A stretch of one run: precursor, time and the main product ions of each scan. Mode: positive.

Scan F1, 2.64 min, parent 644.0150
#mass/charge	Rel. Int.
143.003	5
216.117	6
240.912	4
251.042	4
260.860	4
272.094	7
292.981	5
298.979	4
378.953	4
379.987	4
388.067	5
417.864	5
449.179	5
452.491	6
455.986	4
464.137	5
499.069	5
509.200	5
537.947	9
539.054	4
553.031	4
574.408	5
578.969	5
581.230	4
602.023	13
603.023	6
603.891	4
609.133	6
619.985	3
622.046	4
627.376	5
640.143	4
641.001	29
641.506	4
642.078	4
644.009	100

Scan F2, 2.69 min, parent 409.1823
#mass/charge	Rel. Int.
92.025	2
148.039	3
181.169	2
191.084	3
197.051	2
207.068	4
246.119	3
251.078	2
268.128	2
282.824	2
302.180	2
321.114	3
324.016	2
335.151	2
346.202	2
349.155	2
349.185	8
359.186	3
376.381	2
389.706	2
391.207	2
392.111	3
405.949	2
407.147	5
407.191	100
409.181	70

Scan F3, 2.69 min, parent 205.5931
#mass/charge	Rel. Int.
101.055	15
139.054	15
143.002	11
146.996	15
150.015	10
158.155	16
161.066	53
162.068	14
163.028	27
165.026	15
178.930	15
183.076	100
187.020	14
189.008	14
189.043	64
193.040	12
203.776	9
204.071	18

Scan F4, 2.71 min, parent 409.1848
#mass/charge	Rel. Int.
349.182	9
350.185	2
407.189	100
409.188	12

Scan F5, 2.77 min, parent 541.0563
#mass/charge	Rel. Int.
79.016	1
105.066	1
108.045	3
116.027	2
156.012	46
156.993	1
157.015	5
158.009	4
268.112	1
270.988	3
271.032	100
271.119	2
271.165	1
272.032	18
273.032	6
274.111	1
274.998	1
312.888	1
349.010	1
412.999	1
425.083	1

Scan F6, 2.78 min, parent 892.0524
#mass/charge	Rel. Int.
156.011	13
162.991	4
228.973	5
271.033	46
272.021	6
272.046	6
292.919	8
330.943	3
331.956	4
372.948	4
391.977	4
396.664	5
419.152	4
457.976	3
475.132	6
475.991	4
478.983	3
539.942	3
540.012	6
558.002	3
562.539	4
588.172	4
622.033	100
623.028	8
624.044	4
634.579	8
640.758	4
643.258	4
678.745	4
712.087	5
715.047	4
719.459	4
728.541	5
791.655	4
836.116	4
878.642	5

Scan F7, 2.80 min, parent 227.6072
#mass/charge	Rel. Int.
81.071	14
89.059	12
97.995	12
115.975	12
116.985	14
123.088	13
126.041	17
130.046	20
135.044	23
139.110	15
159.040	13
161.061	16
163.001	16
163.090	13
174.076	11
179.059	13
180.062	13
181.950	32
183.035	11
183.078	25
185.092	13
186.961	18
203.995	10
205.092	100
207.051	71
210.113	11
215.064	14
216.044	19
225.062	13

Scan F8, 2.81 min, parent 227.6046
#mass/charge	Rel. Int.
83.058	27
89.058	27
119.005	29
133.020	17
134.058	41
141.015	33
145.018	74
149.041	28
151.009	20
161.067	26
166.054	19
173.920	52
175.090	28
181.035	32
183.075	53
184.080	25
189.043	72
205.018	40
205.091	100
207.059	55
208.058	23
214.968	24
222.006	16

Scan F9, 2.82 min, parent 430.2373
#mass/charge	Rel. Int.
87.045	5
89.060	45
90.064	2
103.040	13
119.073	1
131.071	5
133.085	39
134.089	2
147.067	3
175.096	3
177.112	21
178.118	3
191.087	2
221.139	9
235.114	3
251.147	2
265.170	3
283.179	3
309.193	2
327.198	1
353.223	1
371.226	3
372.242	2
383.231	2
397.247	2
415.147	2
415.254	100
416.259	13
417.258	1
430.242	2

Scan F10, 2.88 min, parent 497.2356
#mass/charge	Rel. Int.
136.061	3
159.102	3
167.078	3
189.114	4
227.119	3
229.115	2
241.092	3
255.114	5
271.093	3
284.116	2
303.114	3
314.202	4
319.073	2
324.119	2
373.971	3
384.044	3
429.018	2
432.899	2
434.813	3
444.295	3
461.099	2
489.667	2
494.222	3
495.219	4
497.238	100

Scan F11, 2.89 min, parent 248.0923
#mass/charge	Rel. Int.
89.061	16
101.027	17
124.083	11
124.988	22
146.067	16
159.071	15
161.068	53
163.028	16
165.036	16
165.075	16
181.035	16
183.077	11
186.088	42
189.042	37
191.122	13
200.108	17
205.092	47
207.053	45
219.031	10
226.190	17
227.106	72
230.081	39
233.070	25
248.092	100

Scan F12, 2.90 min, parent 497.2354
#mass/charge	Rel. Int.
99.054	3
124.041	2
141.064	2
183.103	2
191.026	2
213.121	3
214.088	2
227.119	2
233.097	2
241.093	2
247.103	2
265.085	2
273.030	2
303.224	2
309.099	2
337.190	2
337.886	2
353.161	2
355.045	2
364.071	2
364.151	2
377.203	2
391.070	2
411.103	2
413.128	3
415.115	2
437.235	14
437.415	2
438.245	4
439.051	3
455.071	2
472.759	3
494.521	3
494.742	2
495.240	100
497.236	62

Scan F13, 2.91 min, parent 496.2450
#mass/charge	Rel. Int.
256.105	2
437.236	38
438.238	9
439.245	4
496.245	100

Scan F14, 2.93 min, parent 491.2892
#mass/charge	Rel. Int.
87.042	15
89.059	44
103.039	63
119.069	5
133.086	56
134.086	4
135.085	4
146.081	3
147.062	14
148.072	4
163.096	4
175.094	5
177.111	29
178.125	3
191.091	8
192.089	4
207.113	4
221.141	13
235.116	17
265.164	4
279.138	4
283.176	4
323.169	5
385.199	6
389.181	3
402.794	4
427.260	6
429.232	6
434.460	3
437.234	30
438.240	4
455.257	10
473.261	100
474.265	31
475.279	10
491.285	16

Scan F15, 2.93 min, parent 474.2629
#mass/charge	Rel. Int.
87.045	13
89.060	43
97.066	3
103.039	34
107.071	2
112.086	2
115.073	2
117.095	3
131.069	2
133.085	53
134.089	3
147.067	3
175.094	4
176.164	2
177.111	30
178.116	2
191.091	3
191.111	3
207.119	3
221.139	12
235.119	4
263.147	2
265.160	2
267.185	2
327.203	3
338.010	2
340.983	2
353.214	2
371.233	3
415.261	3
425.150	2
459.148	2
459.191	2
459.279	100
460.282	13
474.263	6

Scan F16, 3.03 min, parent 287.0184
#mass/charge	Rel. Int.
84.959	6
92.049	25
93.054	8
94.063	7
108.046	11
119.088	6
120.054	7
121.067	6
131.043	5
132.014	6
152.062	9
156.011	100
157.012	25
158.006	11
163.028	5
167.054	7
183.080	7
193.060	5
193.954	6
207.181	9
211.098	8
212.077	8
219.071	8
226.968	6
247.983	8
251.089	8
257.158	6
263.901	6
267.179	5
270.979	6
275.925	8
277.084	10
279.077	6
285.023	10
285.117	29
287.017	6

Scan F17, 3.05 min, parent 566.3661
#mass/charge	Rel. Int.
87.044	2
89.060	37
90.063	2
131.071	2
133.086	35
134.090	3
175.094	2
177.111	15
178.115	1
221.139	4
239.148	1
265.165	4
309.185	2
327.198	1
353.215	1
397.246	2
441.264	1
459.281	2
503.306	2
547.332	74
548.336	18
549.341	5
550.340	1
564.359	100
566.367	7

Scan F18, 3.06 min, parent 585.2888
#mass/charge	Rel. Int.
97.027	3
117.069	2
146.084	2
152.977	3
159.062	2
174.000	4
177.073	2
203.102	2
217.956	3
226.183	3
265.096	2
267.118	3
272.899	2
276.108	2
303.203	2
340.331	3
353.958	2
360.135	3
397.136	3
400.177	3
426.005	2
444.845	3
454.133	2
465.152	2
465.670	4
470.536	3
480.263	3
520.160	3
524.250	2
525.291	12
527.294	2
537.216	3
556.928	2
568.491	2
583.293	100
585.288	87

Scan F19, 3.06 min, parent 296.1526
#mass/charge	Rel. Int.
87.044	8
129.053	7
165.067	7
181.064	8
203.867	9
207.057	4
213.115	4
215.999	5
244.965	4
248.102	7
251.980	5
276.065	5
277.120	5
294.153	15
296.152	100

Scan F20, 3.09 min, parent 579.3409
#mass/charge	Rel. Int.
87.042	23
89.060	61
103.038	53
131.064	7
133.085	74
134.090	7
164.082	7
175.095	7
177.111	13
207.078	8
207.114	6
221.111	11
221.136	7
235.095	7
235.117	11
275.111	7
288.041	8
324.170	8
329.031	6
375.102	9
385.204	9
415.242	7
429.262	13
477.551	7
500.292	7
501.467	6
509.075	8
517.113	6
523.558	6
525.284	100
543.260	6
552.842	6
561.309	74
562.323	25
576.284	11
579.342	65

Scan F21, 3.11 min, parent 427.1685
#mass/charge	Rel. Int.
87.039	6
112.111	100
116.002	7
117.066	7
140.064	15
140.998	12
147.005	8
147.110	7
165.088	10
180.124	7
183.037	12
197.024	12
205.204	9
206.057	9
212.066	8
220.965	7
224.066	8
226.066	7
243.119	7
265.159	8
267.108	7
268.870	7
301.119	7
309.091	7
354.694	11
361.073	7
363.167	86
364.166	12
365.156	21
366.159	12
377.961	7
392.097	9
404.038	9
407.158	9
410.134	7
411.201	11

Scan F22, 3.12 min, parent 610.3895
#mass/charge	Rel. Int.
87.044	1
89.060	31
90.063	2
131.072	3
133.086	28
134.088	2
175.095	1
177.113	11
178.116	1
221.140	4
283.172	1
309.185	1
547.331	1
591.359	41
592.364	13
593.364	2
608.386	100
610.393	7

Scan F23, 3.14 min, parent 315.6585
#mass/charge	Rel. Int.
89.061	31
124.990	9
131.014	14
164.031	11
165.052	15
177.114	12
178.109	9
189.045	21
196.079	23
197.087	13
198.128	9
201.150	10
205.093	17
207.055	22
210.118	11
227.099	9
229.037	10
239.094	12
249.103	9
251.051	8
251.081	41
270.117	10
276.988	13
277.098	38
292.161	9
293.144	11
295.112	13
296.190	8
315.659	100

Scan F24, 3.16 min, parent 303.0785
#mass/charge	Rel. Int.
102.062	5
130.046	5
145.060	6
149.097	7
157.075	4
166.943	5
168.107	5
168.928	4
172.009	5
174.071	5
177.105	4
178.109	4
184.076	10
185.085	6
198.077	4
199.058	5
199.084	27
200.094	9
201.086	4
210.089	5
212.951	9
214.090	5
224.095	24
226.109	75
227.944	5
228.110	6
234.932	5
250.973	5
255.973	4
256.169	6
257.089	4
270.098	83
271.105	21
286.022	4
286.133	4
303.077	100

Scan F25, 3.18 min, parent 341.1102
#mass/charge	Rel. Int.
113.041	14
133.085	20
163.062	16
187.093	9
189.128	10
198.990	10
201.760	17
203.019	10
231.127	7
237.145	10
254.898	10
275.123	14
279.109	13
297.150	9
323.101	61
339.166	21
339.254	11
341.112	100

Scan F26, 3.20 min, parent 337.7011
#mass/charge	Rel. Int.
89.058	42
117.031	30
133.087	39
138.045	21
144.076	66
163.030	44
166.087	79
177.109	20
188.003	29
188.105	25
189.044	45
189.110	25
204.122	19
205.089	20
207.052	47
207.939	23
210.033	23
221.135	20
232.121	19
233.073	23
237.063	24
239.154	36
249.124	27
250.116	21
251.076	39
255.119	24
277.094	52
281.056	20
293.144	52
306.154	30
315.160	51
316.159	41
329.185	100
329.661	21
329.708	31
336.142	22

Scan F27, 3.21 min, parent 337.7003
#mass/charge	Rel. Int.
87.042	19
89.061	51
122.062	14
126.045	13
133.085	100
139.050	13
146.060	12
151.099	12
166.093	49
167.107	11
177.113	37
179.123	10
183.078	17
186.187	11
188.102	61
189.104	14
192.009	13
196.059	11
204.080	14
205.086	13
210.115	12
232.121	19
241.062	10
249.151	11
254.078	11
258.271	15
260.018	13
264.066	12
277.099	20
287.151	11
307.177	11
313.209	10
315.155	38
322.227	12
329.189	51
330.115	10

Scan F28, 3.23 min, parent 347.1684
#mass/charge	Rel. Int.
99.993	12
103.041	6
109.100	7
151.102	12
167.104	10
167.938	5
173.107	14
222.146	6
225.066	8
248.981	6
291.088	7
305.217	11
331.106	9
331.186	8
333.103	6
345.165	8
345.235	8
347.169	100

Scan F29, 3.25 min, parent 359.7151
#mass/charge	Rel. Int.
89.060	100
122.063	10
133.085	94
133.821	9
139.988	10
144.077	59
163.116	11
166.091	80
174.072	12
177.111	19
188.101	36
189.044	11
200.010	12
210.119	45
221.071	14
222.954	10
232.128	19
233.067	9
234.075	13
240.113	12
264.249	9
277.101	17
284.136	10
309.078	10
321.038	10
337.163	27
337.668	9
338.168	17
339.172	10
341.714	9
351.203	51

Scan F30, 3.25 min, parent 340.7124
#mass/charge	Rel. Int.
80.056	17
87.040	5
89.060	100
90.062	4
102.043	3
102.067	35
103.071	4
107.069	5
111.075	10
117.095	5
124.081	44
131.068	8
133.086	100
134.088	3
142.089	4
145.074	3
146.094	27
155.098	23
159.100	3
164.092	3
168.107	6
173.077	3
177.114	66
178.110	3
186.114	4
186.995	3
190.115	3
196.997	3
199.125	14
221.139	5
237.025	3
239.145	4
256.918	3
302.092	4
309.199	3
318.117	3

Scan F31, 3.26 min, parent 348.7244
#mass/charge	Rel. Int.
80.054	12
81.060	4
89.060	62
102.067	4
107.068	5
124.083	18
133.086	100
134.090	6
144.073	4
146.032	4
146.093	7
155.098	15
166.090	30
175.096	4
177.112	62
183.112	7
188.100	12
199.131	12
212.015	4
221.133	12
222.133	5
229.914	6
243.143	4
265.095	4
265.167	4
268.964	4
283.180	7
284.174	4
318.198	4
329.195	4
331.199	4
340.210	6
347.177	9

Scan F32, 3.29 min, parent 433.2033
#mass/charge	Rel. Int.
89.060	13
98.977	9
185.038	7
187.094	7
192.948	7
215.027	6
217.016	6
217.091	9
218.005	6
236.902	9
239.146	9
252.928	8
266.152	7
270.031	8
270.107	9
276.977	8
296.801	5
306.093	6
310.851	5
319.130	7
329.967	8
331.937	9
332.084	5
333.044	5
370.008	6
374.985	6
387.086	6
389.179	5
391.110	5
392.141	5
395.109	5
409.186	6
433.206	100

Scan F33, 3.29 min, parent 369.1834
#mass/charge	Rel. Int.
89.060	4
129.066	5
156.895	4
160.039	6
167.936	5
171.953	5
177.113	4
180.983	5
213.923	6
214.020	3
216.933	6
226.988	5
235.202	3
237.078	4
237.116	5
243.212	6
245.061	4
248.068	4
258.055	5
281.133	4
300.931	4
311.947	5
327.201	4
327.998	5
350.054	4
353.962	3
367.178	18
367.233	4
367.673	10
369.180	100

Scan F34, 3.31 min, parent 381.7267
#mass/charge	Rel. Int.
89.061	100
111.073	10
133.087	63
134.090	12
144.078	63
155.098	9
166.092	74
174.077	8
177.110	48
178.119	8
188.104	61
196.085	8
199.132	7
205.091	8
208.148	9
210.117	77
221.138	13
232.131	20
254.139	28
262.126	10
265.158	8
283.171	9
321.119	8
344.807	7
351.194	12
351.708	9
359.184	17
362.219	14
362.717	11
373.220	65
373.715	39
374.212	9
374.726	9
375.964	11

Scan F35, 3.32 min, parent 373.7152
#mass/charge	Rel. Int.
89.059	100
103.038	9
106.946	11
115.071	9
133.085	44
135.100	11
144.077	49
151.055	12
166.087	44
167.099	9
177.111	13
188.104	27
194.087	9
210.130	14
221.138	20
232.134	10
254.918	9
255.150	9
265.171	9
271.927	9
278.071	9
309.194	8
312.038	9
333.325	10
349.012	12
359.317	9
360.229	10
363.224	9

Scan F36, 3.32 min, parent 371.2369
#mass/charge	Rel. Int.
80.054	7
89.059	100
90.062	8
102.065	11
124.080	6
133.087	84
134.089	13
155.099	23
156.093	7
164.103	10
166.091	30
168.101	7
177.113	63
186.121	6
189.107	6
199.126	12
210.120	22
221.136	37
227.133	6
232.138	11
241.075	9
243.933	6
247.938	7
265.168	16
274.116	6
309.187	7
340.211	8
348.659	7
349.005	7
353.213	9
358.022	10
362.220	20
362.699	7
362.727	7
369.183	11

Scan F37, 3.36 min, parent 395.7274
#mass/charge	Rel. Int.
77.061	10
80.054	11
89.059	100
97.972	12
133.085	83
134.090	23
144.078	64
149.999	10
156.103	9
166.089	42
168.105	18
175.095	9
177.113	42
188.106	23
207.052	9
215.069	10
221.134	22
232.131	15
255.052	11
277.076	13
285.100	8
295.178	9
351.714	8
372.235	9
391.197	10
393.206	25
394.210	13

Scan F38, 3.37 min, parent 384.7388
#mass/charge	Rel. Int.
77.040	3
80.055	6
86.005	3
87.044	11
89.060	79
90.066	4
102.067	15
103.040	9
107.070	3
111.075	11
124.080	27
131.090	4
133.086	100
134.089	5
155.101	17
169.065	4
175.078	4
177.113	44
199.127	22
202.994	4
213.029	4
221.137	12
227.136	4
241.060	4
263.146	3
266.129	6
267.107	5
271.150	3
283.173	9
327.189	5
331.214	4
340.130	4
340.226	6
371.220	4
383.130	6
383.176	4

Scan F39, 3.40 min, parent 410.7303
#mass/charge	Rel. Int.
89.060	100
103.041	60
133.085	58
144.077	18
147.052	25
163.026	19
177.112	96
178.120	20
188.109	29
210.115	61
213.103	19
217.103	48
226.129	22
232.127	33
235.122	24
239.125	19
241.095	23
254.157	20
261.130	48
275.084	21
281.154	19
305.160	24
306.095	18
342.120	24
344.760	19
347.166	19
376.995	25
381.190	19
397.254	32
400.738	20
402.217	21
402.710	24
409.147	96

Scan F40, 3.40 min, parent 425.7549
#mass/charge	Rel. Int.
89.061	100
122.064	16
124.083	18
133.042	15
133.089	29
134.092	15
144.077	26
155.095	20
157.967	15
177.112	55
181.035	20
185.149	15
188.104	57
196.083	29
210.118	41
221.114	15
221.135	52
222.143	15
225.135	15
232.133	17
242.069	15
254.145	49
263.136	15
276.155	19
287.175	16
302.025	24
375.201	18
378.196	16
403.003	16
406.250	32
406.742	23
407.261	15
407.753	22
417.240	50
417.744	45
423.192	16

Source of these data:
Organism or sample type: Homo sapiens
MS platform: maXis
Study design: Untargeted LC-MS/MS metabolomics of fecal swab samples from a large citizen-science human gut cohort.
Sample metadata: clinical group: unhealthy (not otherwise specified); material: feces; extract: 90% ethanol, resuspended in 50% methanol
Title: AmericanGut3K dataset
